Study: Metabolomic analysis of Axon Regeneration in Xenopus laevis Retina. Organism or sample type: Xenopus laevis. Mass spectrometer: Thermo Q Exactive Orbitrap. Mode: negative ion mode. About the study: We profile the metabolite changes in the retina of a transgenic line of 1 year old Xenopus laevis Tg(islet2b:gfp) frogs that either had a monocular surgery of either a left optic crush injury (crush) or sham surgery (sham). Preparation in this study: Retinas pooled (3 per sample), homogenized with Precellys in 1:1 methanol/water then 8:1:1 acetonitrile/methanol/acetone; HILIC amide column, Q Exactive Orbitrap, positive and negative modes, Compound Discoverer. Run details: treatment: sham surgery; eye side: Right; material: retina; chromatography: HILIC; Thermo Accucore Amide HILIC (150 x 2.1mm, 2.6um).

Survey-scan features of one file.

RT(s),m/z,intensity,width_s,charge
47,107.9927,2.6e4,4,-
47,459.2910,1.3e4,18,1
48,255.8224,1.1e5,5,-
48,257.8195,1.1e5,5,-
48,198.8080,8.9e4,21,1
48,138.8592,6.0e4,14,-
48,180.9726,5.3e4,5,-
48,355.2302,4.2e4,10,1
48,128.9586,3.9e4,4,-
48,144.9909,3.7e4,6,1
48,248.9607,3.5e4,4,-
48,259.8166,3.4e4,5,-
48,180.8991,2.2e4,4,-
48,197.8121,2.1e4,18,-
48,116.9275,1.9e4,5,-
48,325.1846,1.7e4,9,-
48,119.9460,1.7e4,5,-
48,316.9484,1.6e4,4,-
48,195.8153,1.5e4,7,-
48,117.0183,1.1e4,46,-
48,202.8022,1.1e4,6,-
48,354.2338,1.0e4,10,-
48,256.8223,1.0e4,5,-
48,341.2401,1.0e4,5,-
48,384.9360,9.5e3,5,-
48,354.2159,9.3e3,16,-
48,208.0591,9.2e3,12,-
48,195.8162,9.1e3,14,-
48,172.0275,8.8e3,6,-
48,208.0696,8.4e3,13,-
48,211.0585,8.0e3,8,-
48,172.1484,7.7e3,4,-
48,395.1760,7.5e3,6,-
48,170.9435,6.8e3,8,-
48,252.0144,6.5e3,6,-
48,118.9298,6.2e3,6,-
48,197.8009,6.2e3,8,-
48,238.9317,5.6e3,5,-
48,160.8382,5.5e3,16,-
48,268.0610,4.7e3,6,-
48,172.9405,4.4e3,15,-
48,161.8491,4.4e3,4,-
50,164.8354,6.2e4,5,-
51,138.0046,3.2e4,5,-
51,112.9869,1.2e4,18,-
51,112.9874,4.9e3,4,-
55,164.0041,7.9e4,4,-
55,180.9724,5.5e4,5,-
55,264.9348,1.0e4,15,-
55,243.7553,9.4e3,19,-
55,332.9224,9.1e3,14,-
55,144.9226,8.5e3,8,-
55,146.9651,8.0e3,8,-
55,288.0876,7.4e3,4,-
55,80.9729,6.4e3,7,-
55,108.9008,5.1e3,5,-
55,286.0893,4.9e3,12,-
56,186.1031,1.1e5,8,-
56,105.9593,5.5e4,13,-
56,340.2365,5.2e4,7,-
56,68.9944,4.4e4,10,-
56,138.0046,4.1e4,5,-
56,353.2126,3.5e4,18,-
56,203.7987,3.3e4,35,-
56,382.1638,2.6e4,8,1
56,231.0709,2.4e4,6,-
56,156.0558,2.1e4,5,-
56,102.9557,1.9e4,6,-
56,316.9482,1.7e4,10,-
56,116.9274,1.5e4,7,-
56,119.9459,1.1e4,8,-
56,287.0784,1.1e4,8,-
56,117.0183,7.9e3,10,-
56,173.0937,7.6e3,8,-
56,172.0945,5.3e3,7,-
57,255.8223,1.1e5,6,-
57,172.0834,3.7e4,10,-
57,172.0842,3.5e4,6,-
57,253.8269,8.1e3,7,-
57,256.8220,7.0e3,6,-
57,238.9317,5.4e3,12,-
57,286.0727,5.2e3,6,-
57,179.8413,5.1e3,6,-
57,121.0103,4.9e3,6,-
57,245.9474,4.4e3,7,-
58,92.0058,8.2e4,9,-
58,259.8165,3.8e4,7,-
58,441.6819,2.5e4,4,-
58,218.8169,2.2e4,9,-
58,107.9927,2.1e4,15,-
58,92.9268,1.3e4,7,-
58,196.9466,1.0e4,10,-
58,182.9880,8.4e3,8,-
58,94.9239,8.3e3,8,-
58,172.0934,8.2e3,7,-
58,170.9435,7.7e3,12,-
58,104.9527,7.4e3,6,-
58,469.7129,6.9e3,5,-
58,174.0878,6.3e3,7,-
58,471.7099,5.3e3,7,-
58,90.9939,5.1e3,8,-
58,131.0353,4.6e3,13,-
59,205.8393,1.1e5,7,-
59,207.8364,1.1e5,7,-
59,190.9281,1.1e5,4,-
59,164.0041,8.8e4,10,-
59,158.8460,8.2e4,5,-
59,305.9636,8.0e4,7,1
59,180.8991,6.7e4,7,-
59,170.8702,5.9e4,7,-
59,159.8687,5.8e4,10,-
59,328.1282,3.9e4,7,-
59,142.8957,3.7e4,5,-
59,144.9909,3.7e4,8,-
59,128.9586,3.6e4,8,-
59,166.8325,3.5e4,7,-
59,248.9606,3.5e4,12,-
59,172.8673,3.5e4,7,-
59,161.8417,3.3e4,6,-
59,137.0082,3.1e4,7,-
59,209.8334,3.1e4,7,-
59,200.8051,2.9e4,4,-
59,176.8168,2.8e4,8,-
59,194.9882,2.7e4,15,-
59,300.0969,2.6e4,10,-
59,309.9587,2.6e4,7,-
59,182.8962,2.4e4,6,-
59,220.8141,2.4e4,9,-
59,439.6847,2.4e4,5,-
59,256.0497,2.3e4,12,1
59,186.0015,2.2e4,6,-
59,189.9311,1.9e4,7,-
59,191.8547,1.8e4,6,-
59,132.8690,1.7e4,5,-
59,129.9748,1.6e4,10,-
59,185.8652,1.4e4,8,-
59,437.6877,1.4e4,5,-
59,387.0783,1.4e4,9,-
59,443.6788,1.3e4,6,-
59,214.8798,1.1e4,6,-
59,126.8800,1.0e4,7,-
59,231.9316,1.0e4,12,-
59,177.8442,9.9e3,6,-
59,222.8112,9.3e3,5,-
59,159.8445,9.3e3,8,-
59,161.8491,9.1e3,6,-
59,180.8118,9.0e3,8,-
59,239.7603,8.6e3,9,-
59,169.8733,8.0e3,6,-
59,467.7160,7.9e3,7,-
59,238.8582,7.6e3,9,-
59,248.8872,7.4e3,9,-
59,288.0879,7.2e3,4,-
59,132.8712,7.0e3,5,-
59,192.9285,6.7e3,7,-
59,172.0650,6.6e3,5,-
59,203.8441,6.4e3,8,-
59,136.8650,6.2e3,4,-
59,118.9297,5.7e3,8,-
59,182.8100,5.6e3,6,-
59,265.8513,5.2e3,7,-
59,171.8703,5.1e3,7,-
59,306.9196,4.8e3,6,-
59,267.8483,4.8e3,5,-
59,309.0667,4.7e3,8,-
59,121.9121,4.6e3,12,-
60,128.8772,7.6e3,9,-
61,138.0046,2.4e4,4,-
61,112.9823,9.4e3,4,-
62,180.9725,5.7e4,6,-
62,146.9378,3.1e4,7,-
62,246.8051,2.8e4,7,-
62,248.8024,1.2e4,7,-
62,384.9358,1.0e4,10,-
62,127.8963,1.0e4,6,-
62,108.9345,7.7e3,7,-
62,269.7462,6.6e3,5,-
62,181.8994,5.2e3,7,-
62,313.7366,5.2e3,4,-
62,315.7343,5.1e3,4,-
64,236.7586,7.7e3,4,-
64,255.7708,6.1e3,5,-
69,180.8991,5.9e4,6,-
69,170.8702,5.5e4,7,-
69,146.9377,4.4e4,6,-
69,172.8672,3.6e4,7,-
69,235.9260,2.8e4,6,-
69,232.7636,2.8e4,7,-
69,234.7614,2.7e4,6,-
69,230.7662,2.6e4,7,-
69,189.9311,2.4e4,7,-
69,182.8961,2.3e4,7,-
69,336.8592,2.3e4,5,-
69,258.9161,1.7e4,7,-
69,326.8303,1.3e4,6,-
69,126.8800,1.1e4,6,-
69,172.0925,9.8e3,19,-
69,180.8129,9.0e3,6,-
69,128.8771,7.8e3,7,-
69,316.8014,7.7e3,6,-
69,197.8894,7.3e3,8,-
69,236.7589,7.2e3,4,-
69,215.8682,6.7e3,7,-
69,335.8623,6.4e3,7,-
69,174.8643,6.1e3,13,-
69,306.7727,5.7e3,6,-
69,498.7847,5.3e3,7,-
69,482.7894,5.1e3,4,-
69,207.9182,5.1e3,10,-
69,191.9285,4.8e3,7,-
69,318.7985,4.6e3,9,-
69,217.8653,4.5e3,6,-
69,178.9036,4.4e3,9,-
70,157.8715,9.9e4,7,-
70,180.9725,5.2e4,7,-
70,137.0082,4.2e4,3,-
70,248.9606,3.2e4,6,-
70,128.9586,2.9e4,6,-
70,102.9556,1.0e4,5,-
70,233.8274,6.5e3,38,-
70,225.8971,6.4e3,8,-
70,253.7728,5.9e3,7,-
70,386.8416,5.2e3,6,-
70,328.8275,4.7e3,6,-
70,307.8564,4.6e3,6,-
70,154.9228,4.4e3,6,-
71,189.8575,6.5e4,6,-
72,164.8354,1.0e5,5,-
72,123.9010,9.9e4,13,-
72,92.0058,9.3e4,7,-
72,107.9927,3.2e4,9,-
72,138.0046,2.8e4,9,-
72,177.8649,2.4e4,19,-
72,173.0844,2.3e4,5,-
72,134.8673,2.0e4,6,-
72,316.7268,1.7e4,25,-
72,248.8872,8.8e3,7,-
72,223.7923,5.7e3,8,-
72,221.7949,4.4e3,13,-
73,789.4415,5.1e3,12,-
74,112.9819,7.9e3,10,-
76,186.1031,6.8e4,10,-
76,312.7315,6.4e4,40,-
76,314.7293,4.8e4,25,-
76,339.2332,4.7e4,7,1
76,310.7336,4.1e4,25,-
76,135.9700,2.6e4,6,-
76,172.0832,2.5e4,12,-
76,132.8641,2.2e4,13,-
76,178.8798,2.1e4,9,-
76,512.3286,1.5e4,14,-
76,267.7484,1.3e4,15,-
76,222.8037,9.4e3,25,-
76,221.7946,6.2e3,9,-
76,181.8601,6.0e3,13,-
76,224.7952,5.2e3,3,-
76,172.0788,4.8e3,30,-
76,318.7246,4.5e3,25,-
77,172.0835,2.2e4,16,-
78,173.8283,4.8e3,25,-
79,162.9816,9.3e4,22,-
79,381.1605,8.7e4,6,-
79,164.0041,7.3e4,14,-
79,159.8686,7.2e4,10,-
79,180.9724,6.4e4,4,-
79,142.8957,6.3e4,7,-
79,193.8151,5.2e4,7,-
79,191.0000,4.5e4,7,-
79,173.0844,4.5e4,12,-
79,158.8459,4.5e4,6,-
79,248.9606,4.4e4,4,-
79,105.9593,4.3e4,34,-
79,178.8149,4.2e4,7,-
79,309.9587,4.1e4,6,-
79,68.9944,3.9e4,13,-
79,168.9886,3.9e4,13,1
79,138.0046,3.6e4,7,-
79,144.9909,3.5e4,15,-
79,176.8167,3.5e4,5,-
79,178.8798,3.0e4,6,-
79,383.1575,3.0e4,6,1
79,256.0497,3.0e4,6,1
79,177.8649,2.9e4,14,-
79,328.1282,2.9e4,7,-
79,198.8080,2.9e4,6,-
79,255.8223,2.4e4,4,-
79,186.0014,2.0e4,7,-
79,129.9749,2.0e4,5,-
79,257.8194,2.0e4,4,-
79,300.0969,1.9e4,10,-
79,191.8546,1.9e4,6,-
79,166.8325,1.9e4,4,-
79,98.9056,1.7e4,21,-
79,229.7909,1.6e4,43,-
79,316.9483,1.6e4,5,-
79,214.8797,1.3e4,7,-
79,82.9529,1.2e4,9,-
79,118.0135,1.2e4,4,-
79,384.9361,1.2e4,6,-
79,187.1065,1.2e4,7,-
79,196.9466,1.2e4,6,-
79,179.9022,1.1e4,7,-
79,185.8652,1.1e4,6,-
79,264.9347,1.1e4,4,-
79,146.8910,9.6e3,21,-
79,180.8117,9.2e3,13,-
79,249.0994,9.1e3,7,-
79,231.9315,8.5e3,7,-
79,321.1030,8.4e3,6,-
79,169.8733,8.1e3,6,-
79,170.9435,8.1e3,6,-
79,252.1088,7.9e3,10,-
79,433.2364,7.7e3,5,-
79,265.7503,7.7e3,24,-
79,353.2126,7.1e3,14,-
79,259.8165,6.8e3,5,-
79,255.7705,6.6e3,6,-
79,452.9236,6.3e3,8,-
79,110.9327,6.0e3,4,-
79,288.0879,5.9e3,6,-
79,423.2074,5.8e3,6,-
79,279.0561,5.7e3,9,-
79,513.3320,5.6e3,21,-
79,171.8704,5.6e3,6,-
79,146.9651,5.6e3,5,-
79,194.9239,5.4e3,3,-
79,104.9527,5.2e3,15,-
79,107.9846,5.2e3,6,-
79,337.0816,5.1e3,5,-
79,231.8182,5.1e3,5,-
79,408.1796,4.6e3,9,-
79,84.9499,4.6e3,6,-
80,194.9881,2.9e4,19,-
80,93.0067,2.8e4,5,-
80,180.8780,1.1e4,10,-
80,238.8582,6.9e3,6,-
80,263.1152,5.5e3,16,-
80,241.7580,5.1e3,9,-
80,311.9559,4.9e3,7,-
80,215.8683,4.7e3,7,-
81,181.8603,8.2e3,13,-
82,169.8328,2.2e4,95,-
83,142.8957,4.3e4,4,-
83,68.9944,3.8e4,8,-
83,158.8700,1.5e4,77,-
83,231.8292,9.0e3,25,-
84,160.8684,5.3e3,13,-
86,187.8605,1.0e5,10,-
86,190.9280,8.7e4,4,-
86,189.8576,6.0e4,6,-
86,159.8686,4.2e4,5,-
86,107.9927,2.6e4,7,-
86,134.8608,1.5e4,5,-
86,128.9586,1.5e4,5,-
86,102.9557,1.1e4,4,-
86,104.9527,6.2e3,10,-
86,169.8344,5.8e3,69,-
87,82.9707,7.5e4,6,-
89,160.8670,7.6e3,75,-
90,164.0041,6.1e4,3,-
90,178.9767,3.2e4,10,-
90,134.8612,2.4e4,6,-
90,132.8696,2.3e4,14,-
90,156.0558,1.4e4,6,-
90,789.4797,4.5e3,6,-
93,82.9707,5.5e4,7,-
93,134.8683,7.9e3,7,-
95,93.0067,2.3e4,9,-
95,107.9927,1.8e4,6,-
95,185.8652,7.2e3,13,-
95,179.9022,6.7e3,8,-
96,164.8354,1.1e5,6,-
96,123.9010,1.1e5,14,-
96,186.1031,8.3e4,8,-
96,159.8686,6.0e4,14,-
96,193.8151,4.4e4,7,-
96,138.0046,3.3e4,14,-
96,172.0834,2.8e4,10,-
96,178.9767,2.6e4,4,-
96,135.9700,1.9e4,13,-
96,156.0559,1.7e4,4,-
96,189.9311,1.5e4,6,-
96,226.8015,9.7e3,12,-
96,258.0468,7.0e3,8,-
96,238.0931,5.0e3,8,-
97,144.9909,3.2e4,16,-
97,167.8360,2.6e4,36,-
97,171.8314,1.0e4,8,-
97,181.8602,7.5e3,10,-
98,162.9816,8.5e4,9,-
98,164.0041,5.8e4,13,-
98,194.9882,3.5e4,6,-
98,178.8798,2.7e4,17,-
98,107.9927,1.9e4,7,-
98,137.0082,1.5e4,5,-
98,187.8937,1.0e4,71,-
98,179.8633,7.0e3,12,-
99,177.8649,2.7e4,14,-
99,139.8960,1.0e4,12,-
101,189.8575,4.7e4,10,-
